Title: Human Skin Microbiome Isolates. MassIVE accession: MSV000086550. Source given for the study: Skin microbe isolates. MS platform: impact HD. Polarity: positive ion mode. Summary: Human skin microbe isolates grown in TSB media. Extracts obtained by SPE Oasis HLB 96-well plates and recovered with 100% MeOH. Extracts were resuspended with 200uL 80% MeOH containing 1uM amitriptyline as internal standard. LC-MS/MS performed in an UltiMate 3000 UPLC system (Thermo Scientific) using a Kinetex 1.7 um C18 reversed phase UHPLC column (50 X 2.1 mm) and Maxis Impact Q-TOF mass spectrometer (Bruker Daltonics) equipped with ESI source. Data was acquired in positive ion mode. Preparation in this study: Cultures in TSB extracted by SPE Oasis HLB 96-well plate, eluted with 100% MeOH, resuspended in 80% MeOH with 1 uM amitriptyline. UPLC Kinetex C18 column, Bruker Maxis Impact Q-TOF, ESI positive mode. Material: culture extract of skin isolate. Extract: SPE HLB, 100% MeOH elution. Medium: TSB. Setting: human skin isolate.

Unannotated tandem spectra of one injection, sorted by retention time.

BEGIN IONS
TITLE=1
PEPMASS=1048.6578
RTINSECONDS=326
342.2178 1
441.2669 1
455.3126 2
456.3148 1
459.2820 1
463.2570 1
469.3129 1
532.8128 1
568.3865 1
569.3949 1
668.4684 1
685.4460 1
707.4302 6
708.4383 1
804.4733 3
805.4746 1
935.5748 2
1029.5447 1
1045.5548 1
1046.6411 1
1048.6569 100
END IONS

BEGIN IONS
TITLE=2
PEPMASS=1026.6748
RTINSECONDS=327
86.0638 8
199.1606 7
227.1585 21
245.1697 8
326.2347 10
328.1779 15
342.2182 69
343.2217 15
360.2037 8
441.2665 48
442.2679 12
455.3073 100
456.3109 21
459.2764 11
554.3532 9
568.3947 69
569.3984 23
572.3651 9
667.4642 38
668.4654 15
685.4499 62
686.4543 26
END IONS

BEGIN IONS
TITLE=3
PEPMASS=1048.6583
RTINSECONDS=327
326.2349 1
441.2714 1
455.3064 1
456.3102 1
463.2461 1
469.2980 1
476.7675 1
532.8092 1
668.4598 1
685.4549 2
686.4478 1
707.4384 3
708.4307 2
804.4823 3
805.4776 2
878.5054 1
935.5620 2
936.5776 1
1045.5612 1
1046.6431 2
1048.6582 100
END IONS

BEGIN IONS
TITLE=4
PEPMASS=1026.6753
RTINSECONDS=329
86.0636 8
199.1614 8
227.1583 26
229.1002 7
326.2344 11
328.1765 15
342.2183 63
343.2217 9
360.2073 6
441.2660 50
442.2713 11
455.3072 100
456.3108 27
459.2752 11
554.3527 11
568.3943 66
569.3979 23
572.3646 12
667.4631 36
668.4675 15
685.4509 60
686.4542 27
END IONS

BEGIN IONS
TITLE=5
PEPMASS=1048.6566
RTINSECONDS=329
568.3876 1
576.3380 1
594.3556 1
685.4472 1
686.4543 1
707.4332 7
708.4417 2
709.4387 1
804.4877 3
805.4692 1
806.4809 1
917.5867 1
935.5753 2
1045.5396 1
1046.5631 1
1046.6425 2
1048.6572 100
END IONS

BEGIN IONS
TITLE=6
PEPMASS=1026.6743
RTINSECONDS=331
227.1600 27
245.1699 8
326.2325 10
328.1770 15
342.2179 61
343.2215 13
441.2662 54
442.2680 16
455.3079 100
456.3084 28
457.3172 8
459.2759 10
554.3568 14
568.3943 65
569.3990 17
572.3656 14
667.4603 43
668.4681 19
685.4505 85
686.4543 32
687.4440 9
895.5770 8
END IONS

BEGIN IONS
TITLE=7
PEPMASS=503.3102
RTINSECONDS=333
389.2343 10
390.2513 3
441.3036 3
459.3165 10
460.3212 6
486.3095 3
503.3110 100
END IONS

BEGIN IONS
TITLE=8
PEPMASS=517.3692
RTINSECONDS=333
132.0792 4
438.3553 15
517.3683 100
END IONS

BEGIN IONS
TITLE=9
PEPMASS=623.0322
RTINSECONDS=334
125.9644 5
269.9237 5
289.9293 7
290.9152 5
291.9258 4
331.9431 14
333.9391 5
351.9507 9
353.9461 5
393.9647 25
395.9590 5
413.9706 16
415.9654 14
455.9838 20
457.9785 6
475.9908 24
477.9856 42
540.0047 100
541.0061 9
558.0153 34
559.0195 4
623.0312 87
END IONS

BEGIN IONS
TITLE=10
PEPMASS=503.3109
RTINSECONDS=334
311.1984 3
389.2352 17
390.2466 6
441.3076 5
442.3045 3
459.3187 7
503.3104 100
END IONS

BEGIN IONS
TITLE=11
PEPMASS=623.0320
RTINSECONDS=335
125.9639 5
269.9241 6
289.9320 7
290.9138 5
291.9277 4
329.9488 4
331.9434 13
333.9385 4
351.9508 9
353.9467 5
393.9645 23
395.9604 4
413.9707 14
415.9668 15
455.9821 21
457.9780 6
475.9908 22
477.9848 39
540.0038 100
541.0061 8
558.0149 28
623.0314 80
END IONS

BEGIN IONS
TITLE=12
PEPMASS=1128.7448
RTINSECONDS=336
227.1594 20
328.1772 16
370.2512 58
371.2552 11
441.2667 63
442.2670 14
483.3385 100
484.3450 29
515.3051 10
533.3168 15
554.3525 9
596.4254 82
597.4301 27
646.4008 12
695.4968 49
696.5005 24
741.4777 9
759.4879 73
760.4918 33
761.4971 12
923.6091 13
1110.7316 11
END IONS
